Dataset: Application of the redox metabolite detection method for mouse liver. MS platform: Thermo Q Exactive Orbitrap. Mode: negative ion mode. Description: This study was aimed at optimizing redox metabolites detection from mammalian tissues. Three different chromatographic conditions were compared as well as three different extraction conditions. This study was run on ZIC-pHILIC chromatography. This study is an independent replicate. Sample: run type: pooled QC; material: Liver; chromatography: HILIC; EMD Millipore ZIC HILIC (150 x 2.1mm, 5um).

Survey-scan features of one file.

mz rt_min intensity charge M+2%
576.803 19.54 1.7e4 - -
187.061 19.54 1.6e4 - -
520.811 19.54 1.6e4 - -
126.020 19.54 1.6e4 - -
161.036 19.54 1.6e4 - -
389.871 19.54 1.5e4 - -
343.871 19.54 1.5e4 - -
414.847 19.54 1.5e4 - -
200.958 19.57 7.2e4 - -
434.843 19.57 7.1e4 - -
306.922 19.57 7.0e4 - -
450.842 19.57 3.0e4 - -
412.887 19.57 3.0e4 - -
458.859 19.57 2.6e4 - -
470.839 19.57 2.4e4 - -
255.901 19.57 2.3e4 - -
229.935 19.57 2.2e4 - -
86.025 19.57 2.1e4 - -
303.903 19.57 1.9e4 - -
164.955 19.57 1.8e4 - -
108.046 19.57 1.8e4 - -
201.113 19.57 1.7e4 - -
461.842 19.57 1.7e4 - -
300.917 19.59 4.3e4 - -
341.869 19.59 2.4e4 - -
358.881 19.59 2.1e4 - -
409.868 19.59 2.0e4 - -
80.012 19.59 1.9e4 - -
438.866 19.59 1.9e4 - -
378.875 19.59 1.7e4 - -
265.164 19.59 1.6e4 - -
401.872 19.62 3.1e4 - -
524.830 19.62 1.9e4 - -
167.038 19.62 1.9e4 - -
83.014 19.62 1.8e4 - -
441.846 19.62 1.8e4 - -
125.097 19.62 1.6e4 - -
503.824 19.64 2.8e4 - -
352.895 19.64 2.6e4 - -
149.010 19.64 2.5e4 - -
